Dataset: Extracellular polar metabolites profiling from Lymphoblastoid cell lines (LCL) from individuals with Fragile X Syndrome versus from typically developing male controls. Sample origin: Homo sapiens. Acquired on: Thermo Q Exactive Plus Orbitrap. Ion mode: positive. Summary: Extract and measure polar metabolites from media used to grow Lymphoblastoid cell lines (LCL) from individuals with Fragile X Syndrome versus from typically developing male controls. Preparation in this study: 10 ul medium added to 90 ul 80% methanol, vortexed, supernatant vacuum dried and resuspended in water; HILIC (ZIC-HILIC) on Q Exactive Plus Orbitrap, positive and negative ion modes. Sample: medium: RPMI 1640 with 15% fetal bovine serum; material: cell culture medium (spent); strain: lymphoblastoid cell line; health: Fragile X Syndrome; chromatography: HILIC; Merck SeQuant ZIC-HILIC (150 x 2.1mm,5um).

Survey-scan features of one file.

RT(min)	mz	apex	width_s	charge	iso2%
2.77	173.128	4.8e4	19	-	-
2.77	101.116	3.1e4	28	-	-
2.77	144.077	2.3e4	13	-	-
2.79	355.063	5.6e4	13	-	-
2.79	201.123	3.4e4	13	-	-
2.82	171.185	1.1e5	32	-	-
2.82	234.185	3.4e4	31	-	-
2.82	130.032	3.0e4	25	-	-
2.82	206.067	2.9e4	19	-	-
2.82	187.098	2.8e4	7	-	-
2.84	138.091	8.1e4	29	-	-
2.84	116.082	4.1e4	16	-	-
2.84	144.065	3.2e4	13	-	-
2.84	150.091	3.1e4	25	-	-
2.84	86.084	3.0e4	9	-	-
2.84	218.103	2.9e4	13	-	-
2.84	174.131	2.4e4	13	-	-
2.87	89.073	3.4e4	10	-	-
2.87	532.353	2.6e4	12	-	-
2.87	314.269	2.6e4	15	-	-
2.89	120.056	5.8e4	20	-	-
2.89	99.075	5.2e4	44	-	-
2.89	202.212	3.9e4	17	-	-
2.89	177.077	3.9e4	67	-	-
2.89	169.076	3.7e4	6	-	-
2.92	130.154	3.8e4	41	-	-
2.92	173.078	3.2e4	12	-	-
2.94	175.086	6.2e4	28	-	-
2.94	168.123	4.8e4	19	-	-
2.94	228.123	3.5e4	29	-	-
2.94	218.211	3.4e4	12	-	-
2.94	88.095	3.3e4	20	-	-
2.96	265.075	1.2e5	13	-	-
2.96	107.967	6.7e4	113	-	-
2.96	161.071	5.6e4	23	-	-
2.96	150.055	4.3e4	19	-	-
2.96	157.994	3.2e4	35	-	-
2.96	113.060	3.2e4	20	-	-
2.96	185.184	2.6e4	13	-	-
2.99	135.080	3.1e4	10	-	-
2.99	145.985	2.8e4	9	-	-
2.99	425.446	2.4e4	10	-	-
3.01	206.138	2.5e5	19	-	-
3.01	221.017	8.5e4	16	-	-
3.01	355.011	7.2e4	13	-	-
3.01	116.053	5.3e4	23	-	-
3.01	195.113	4.8e4	70	-	-
3.01	166.032	4.2e4	12	-	-
3.01	298.041	4.0e4	15	-	-
3.01	149.096	3.0e4	17	-	-
3.01	569.499	2.8e4	12	-	-
3.01	119.049	2.6e4	10	-	-
3.04	182.084	6.2e4	57	-	-
3.04	223.015	3.9e4	10	-	-
3.04	83.050	3.2e4	17	-	-
3.04	149.071	3.1e4	25	-	-
3.06	260.185	1.8e5	39	1	-
3.06	211.107	1.4e5	19	-	-
3.06	296.044	8.0e4	19	-	-
3.06	224.029	6.8e4	20	-	-
3.06	74.099	4.3e4	10	-	-
3.06	183.185	3.2e4	38	-	-
3.06	261.121	3.0e4	13	-	-
3.09	181.108	1.3e5	25	-	-
3.09	118.069	6.7e4	20	-	-
3.09	187.060	3.8e4	16	-	-
3.09	206.154	2.8e4	10	-	-
3.11	105.034	1.5e5	29	-	-
3.11	174.055	1.1e5	29	-	-
3.11	134.063	4.2e4	12	-	-
3.11	177.102	3.7e4	52	-	-
3.11	213.123	3.3e4	52	-	-
3.11	201.123	3.3e4	13	-	-
3.11	218.211	2.8e4	6	-	-
3.11	207.124	2.8e4	9	-	-
3.11	170.129	2.7e4	15	-	-
3.13	186.008	3.7e4	41	-	-
3.13	156.158	3.6e4	25	-	-
3.13	130.032	3.5e4	7	-	-
3.16	180.065	7.1e4	23	-	-
3.16	76.076	4.9e4	65	-	-
3.16	189.123	3.2e4	23	-	-
3.16	142.142	2.8e4	26	-	-
3.16	258.170	2.4e4	10	-	-
3.18	226.107	1.4e5	47	-	-
3.18	123.049	5.6e4	17	-	-
3.18	156.042	5.3e4	32	-	-
3.18	188.110	2.6e4	9	-	-
3.21	454.109	9.3e4	22	-	-
3.21	211.119	8.8e4	20	-	-
3.21	247.107	6.7e4	22	-	-
3.21	277.118	5.6e4	17	-	-
3.21	141.077	3.6e4	20	-	-
3.21	257.128	2.6e4	19	-	-
3.23	399.027	1.8e5	17	1	-
3.23	146.060	9.5e4	16	-	-
3.23	203.081	7.2e4	25	-	-
3.23	178.119	6.7e4	12	-	-
3.23	753.081	4.1e4	9	-	-
3.26	119.060	1.0e5	16	-	-
3.26	74.099	7.3e4	9	-	-
3.26	174.131	2.7e4	9	-	-
3.28	124.052	2.8e5	13	-	-
3.28	426.140	8.5e4	17	-	-
3.28	265.118	5.8e4	32	-	-
3.28	173.165	5.1e4	74	-	-
3.28	369.428	3.7e4	39	-	-
3.28	130.050	3.7e4	15	-	-
3.28	113.060	3.4e4	32	-	-
3.28	314.268	3.3e4	23	-	-
3.30	272.185	5.7e4	31	-	-
3.30	237.134	5.6e4	29	-	-
3.30	216.123	5.0e4	76	-	-
3.30	156.102	4.7e4	97	-	-
3.30	188.107	4.5e4	54	-	-
3.30	685.202	2.9e4	10	-	-
3.30	215.139	2.7e4	12	-	-
3.30	166.122	2.3e4	7	-	-
3.33	164.082	9.6e4	19	-	-
3.33	153.066	5.5e4	71	-	-
3.33	220.119	4.5e4	44	-	-
3.33	215.154	4.3e4	23	-	-
3.33	114.104	4.0e4	7	-	-
3.33	520.374	3.9e4	47	-	-
3.33	164.107	3.1e4	31	-	-
3.35	425.137	3.5e5	22	-	-
3.35	123.059	1.4e5	12	-	-
3.35	186.112	7.4e4	92	-	-
3.35	179.073	7.2e4	26	-	-
3.35	235.119	6.9e4	16	-	-
3.35	170.117	5.5e4	79	-	-
3.35	180.077	5.2e4	25	-	-
3.35	315.328	4.5e4	51	-	-
3.35	285.200	4.1e4	33	-	-
3.35	251.102	4.1e4	16	-	-
3.35	198.124	3.9e4	17	-	-
3.35	185.165	3.8e4	65	-	-
3.35	140.070	3.8e4	32	-	-
3.35	232.169	2.5e4	9	-	-
3.38	97.040	2.2e5	16	-	-
3.38	150.058	1.4e5	15	-	-
3.38	168.090	6.2e4	13	-	-
3.38	186.008	4.3e4	42	-	-
3.38	758.220	4.1e4	54	-	-
3.38	196.133	3.9e4	16	-	-
3.38	375.223	3.7e4	10	-	-
3.38	569.499	3.5e4	12	-	-
3.40	184.108	6.5e4	49	-	-
3.40	203.139	3.6e4	12	-	-
3.40	210.112	2.9e4	9	-	-
3.42	220.133	5.2e4	74	-	-
3.42	168.102	5.0e4	57	-	-
3.45	148.043	9.5e4	16	-	-
3.45	330.165	6.6e4	26	-	-
3.45	165.077	6.1e4	84	-	-
3.45	228.123	3.7e4	22	-	-
3.45	214.108	3.6e4	38	-	-
3.45	214.180	3.4e4	19	-	-
3.45	199.108	3.3e4	20	-	-
3.45	219.124	3.2e4	13	-	-
3.45	88.095	2.7e4	7	-	-
3.45	209.128	2.7e4	13	-	-
3.47	126.066	3.1e5	28	-	-
3.47	182.092	4.8e4	105	-	-
3.47	175.119	4.1e4	25	-	-
3.47	101.116	3.2e4	10	-	-
3.47	141.085	3.1e4	17	-	-
3.47	197.092	2.6e4	15	-	-
3.50	290.102	1.2e5	29	-	-
3.50	136.062	4.6e4	83	-	-
3.50	144.065	4.5e4	49	-	-
3.50	161.082	4.2e4	39	-	-
3.50	88.079	4.0e4	38	-	-
3.50	113.103	3.6e4	17	-	-
3.50	302.123	3.4e4	7	-	-
3.50	456.125	2.9e4	15	-	-
3.52	263.096	3.5e5	19	1	-
3.52	130.086	3.0e5	17	-	-
3.52	148.097	1.7e5	17	-	-
3.52	154.086	9.2e4	36	-	-
3.52	196.097	3.4e4	44	-	-
3.52	157.994	3.1e4	20	-	-
3.52	250.093	2.9e4	9	-	-
3.55	233.092	6.1e4	16	-	-
3.55	163.133	4.3e4	64	-	-
3.55	114.104	4.2e4	22	-	-
3.55	690.214	4.1e4	15	-	-
3.55	169.108	3.6e4	17	-	-
3.55	356.115	2.8e4	12	-	-
3.57	197.103	1.6e5	16	-	-
3.57	168.077	5.9e4	90	-	-
3.57	88.079	3.7e4	16	-	-
3.57	140.037	3.2e4	7	-	-
3.57	174.131	3.0e4	12	-	-
3.59	130.065	4.8e4	39	-	-
3.59	149.071	4.6e4	33	-	-
3.59	212.084	2.8e4	13	-	-
3.62	140.070	4.5e4	9	-	-
3.62	117.066	4.3e4	106	-	-
3.62	420.331	4.1e4	94	-	-
3.62	185.092	3.8e4	30	-	-
3.62	186.185	3.4e4	9	-	-
3.62	130.154	3.3e4	16	-	-
3.62	149.096	3.2e4	7	-	-
3.64	174.058	4.6e4	29	-	-
3.64	156.042	4.2e4	10	-	-
3.64	71.069	4.0e4	19	-	-
3.64	206.103	3.6e4	36	-	-
3.64	214.971	3.2e4	16	-	-
3.64	144.113	3.0e4	22	-	-
3.64	168.138	2.8e4	12	-	-
3.67	120.044	7.8e4	13	-	-
3.67	119.090	5.1e4	79	-	-
3.67	124.041	3.8e4	20	-	-
3.67	83.050	3.6e4	9	-	-
3.69	178.035	5.9e4	62	-	-
3.69	135.066	5.5e4	103	-	-
3.69	113.082	4.7e4	84	-	-
3.69	93.045	4.4e4	12	-	-
3.69	183.113	4.3e4	35	-	-
3.69	269.211	4.2e4	55	-	-
3.69	344.227	3.5e4	13	-	-
3.72	139.050	2.9e5	22	-	-
3.72	74.098	1.0e5	17	-	-
3.72	154.123	3.9e4	46	-	-
3.72	93.041	3.8e4	28	-	-
3.72	234.185	3.5e4	14	-	-
3.72	113.112	3.3e4	23	-	-
3.74	120.056	1.1e5	16	-	-
3.74	163.133	5.9e4	27	-	-
3.74	141.983	5.7e4	112	-	-
3.74	184.097	4.8e4	38	-	-
3.74	215.154	4.5e4	16	-	-
3.74	758.219	4.5e4	13	-	-
3.74	98.984	4.2e4	38	-	-
3.74	85.040	4.0e4	71	-	-
3.76	244.154	8.6e4	22	-	-
3.76	195.076	6.2e4	14	-	-
3.76	399.250	5.3e4	115	-	-
3.76	165.139	5.2e4	123	-	-
3.76	245.149	4.7e4	56	-	-
3.76	141.077	4.2e4	25	-	-
3.76	209.102	3.9e4	10	-	-
3.76	234.918	3.5e4	25	-	-
3.76	99.067	3.4e4	12	-	-
3.79	170.071	2.2e5	12	-	-
3.79	347.140	1.0e5	14	-	-
3.79	152.064	7.4e4	10	-	-
3.79	130.097	6.9e4	74	-	-
3.79	162.102	6.0e4	68	-	-
3.79	87.100	4.4e4	35	-	-
3.79	112.089	4.4e4	10	-	-
3.79	308.085	3.8e4	10	-	-
3.79	126.077	3.8e4	20	-	-
3.79	266.138	3.6e4	19	-	-
3.79	153.113	3.5e4	30	-	-
3.81	196.077	2.4e5	14	-	-
3.81	91.055	1.4e5	9	-	-
3.81	193.097	7.9e4	19	-	-
3.81	234.134	7.8e4	41	-	-
3.81	219.080	5.9e4	23	-	-
3.81	274.054	5.6e4	9	-	-
3.81	560.470	5.4e4	68	-	-
3.81	520.374	4.7e4	32	-	-
3.81	503.319	4.6e4	94	-	-
3.81	188.110	4.5e4	17	-	-
3.81	176.093	4.2e4	23	-	-
3.81	429.278	3.8e4	23	-	-
3.81	214.099	3.8e4	30	-	-
3.84	171.078	3.3e5	14	-	-
3.84	230.247	2.2e5	27	-	-
3.84	153.077	1.1e5	23	-	-
3.84	286.103	1.0e5	17	-	-
3.84	142.097	7.6e4	132	-	-
3.84	150.066	5.7e4	56	-	-
3.84	189.113	5.6e4	110	-	-
3.84	388.341	4.7e4	116	-	-
3.84	127.061	4.2e4	14	-	-
3.84	181.133	3.8e4	33	-	-
3.84	174.131	3.5e4	12	-	-
3.86	154.061	3.6e5	22	-	-
3.86	186.076	1.1e5	19	-	-
3.86	198.076	7.1e4	32	-	-
3.86	195.081	5.9e4	12	-	-
3.86	321.059	5.2e4	16	-	-
3.86	315.327	4.9e4	22	-	-
3.86	113.060	3.7e4	13	-	-
3.88	142.086	2.5e5	22	-	-
3.88	106.065	6.7e4	22	-	-
3.88	140.107	6.3e4	126	-	-
3.88	113.090	5.8e4	127	-	-
3.88	146.081	5.8e4	52	-	-
3.88	169.108	4.8e4	27	-	-
3.88	205.108	4.6e4	39	-	-
3.88	369.428	4.2e4	10	-	-
3.88	218.139	4.0e4	25	-	-
3.88	133.134	3.7e4	6	-	-
3.91	305.085	1.7e5	19	-	-
3.91	170.103	8.8e4	6	-	-
3.91	155.093	6.5e4	46	-	-
3.91	213.159	5.6e4	45	-	-
3.91	206.081	5.5e4	13	-	-
3.91	206.117	5.4e4	23	-	-
3.91	147.055	5.3e4	120	-	-
3.91	89.060	4.3e4	6	-	-
3.93	122.060	1.5e5	17	-	-
3.93	160.097	6.4e4	10	-	-
3.93	285.200	4.9e4	25	-	-
3.93	132.981	4.8e4	14	-	-
3.93	174.112	3.7e4	10	-	-
3.93	160.133	3.4e4	16	-	-
3.93	131.081	3.3e4	54	-	-
3.96	162.055	1.3e5	16	-	-
3.96	138.043	4.7e4	14	-	-
3.96	200.128	4.3e4	52	-	-
3.96	182.081	3.2e4	10	-	-
3.98	250.051	1.4e5	81	-	-
3.98	399.127	9.3e4	17	-	-
3.98	263.081	5.9e4	73	-	-
3.98	313.175	5.0e4	83	-	-
3.98	170.117	4.2e4	12	-	-
3.98	161.082	3.4e4	13	-	-
3.98	101.116	3.2e4	19	-	-
4.00	167.081	1.5e5	52	-	-
4.00	334.142	5.1e4	9	-	-
4.00	287.080	3.9e4	13	-	-
4.00	214.971	3.7e4	10	-	-
4.00	214.108	3.6e4	23	-	-
4.03	377.145	3.0e5	23	1	-
4.03	140.070	8.6e4	19	-	-
4.03	192.138	4.7e4	19	-	-
4.03	234.185	4.7e4	10	-	-
4.03	153.113	3.4e4	9	-	-
4.05	486.292	6.6e4	117	-	-
4.05	229.191	5.1e4	20	-	-
4.05	127.098	5.1e4	102	-	-
4.05	195.113	5.1e4	33	-	-
4.05	175.119	4.4e4	32	-	-
4.08	146.980	3.2e5	14	-	-
4.08	188.129	3.7e4	7	-	-
4.08	156.158	3.4e4	10	-	-
4.08	448.363	3.1e4	9	-	-
4.10	180.088	3.6e5	20	-	-
4.10	209.128	5.3e4	29	-	-
4.10	379.069	5.2e4	12	-	-
4.10	198.149	4.1e4	12	-	-
4.10	233.151	3.8e4	10	-	-
4.10	206.139	3.8e4	26	-	-
4.10	186.185	3.8e4	14	-	-
4.10	174.149	3.1e4	17	-	-
4.13	114.111	3.9e5	171	-	-
4.13	188.107	4.2e4	26	-	-
4.13	157.994	3.9e4	14	-	-
4.13	124.041	3.8e4	26	-	-
4.13	334.112	3.7e4	10	-	-
4.13	198.123	3.5e4	35	-	-
4.15	190.107	3.4e5	46	-	-
4.15	417.376	6.1e4	119	-	-
4.15	194.081	5.3e4	26	-	-
4.15	314.269	4.3e4	10	-	-
4.17	335.089	7.6e4	17	-	-
4.17	76.357	4.5e4	16	-	-
4.17	74.080	4.3e4	35	-	-
4.17	83.776	3.2e4	6	-	-
4.20	257.149	1.3e5	25	-	-
4.20	357.087	1.2e5	30	-	-
4.20	89.108	5.7e4	123	-	-
4.20	74.099	5.3e4	17	-	-
4.20	123.067	5.0e4	25	-	-
4.20	211.108	5.0e4	27	-	-
4.20	113.103	4.0e4	25	-	-
4.20	113.112	3.9e4	10	-	-
4.20	213.160	3.9e4	14	-	-
4.22	273.059	2.7e5	14	-	-
4.22	89.060	5.2e4	17	-	-
4.22	141.077	4.3e4	20	-	-
4.22	230.138	4.2e4	17	-	-
4.22	187.098	4.1e4	10	-	-
4.22	177.077	4.0e4	12	-	-
4.22	133.079	4.0e4	22	-	-
4.22	183.088	3.7e4	10	-	-
4.22	174.131	3.2e4	14	-	-
4.22	197.092	3.2e4	16	-	-
4.22	252.074	3.1e4	10	-	-
4.25	180.065	3.5e5	17	-	-
4.25	296.135	2.8e5	14	1	-
4.25	227.102	2.1e5	30	-	-
4.25	158.081	1.9e5	26	-	-
4.25	140.070	1.5e5	19	-	-
4.25	268.104	1.2e5	17	-	-
4.25	126.091	7.9e4	53	-	-
4.25	339.264	5.4e4	115	-	-
4.25	229.118	5.0e4	27	-	-
4.25	95.086	4.1e4	22	-	-
4.27	98.060	1.0e5	40	-	-
4.27	272.160	5.7e4	26	-	-
4.27	138.043	5.7e4	13	-	-
4.27	103.087	5.5e4	59	-	-
4.27	247.129	5.2e4	26	-	-
4.27	233.067	4.9e4	12	-	-
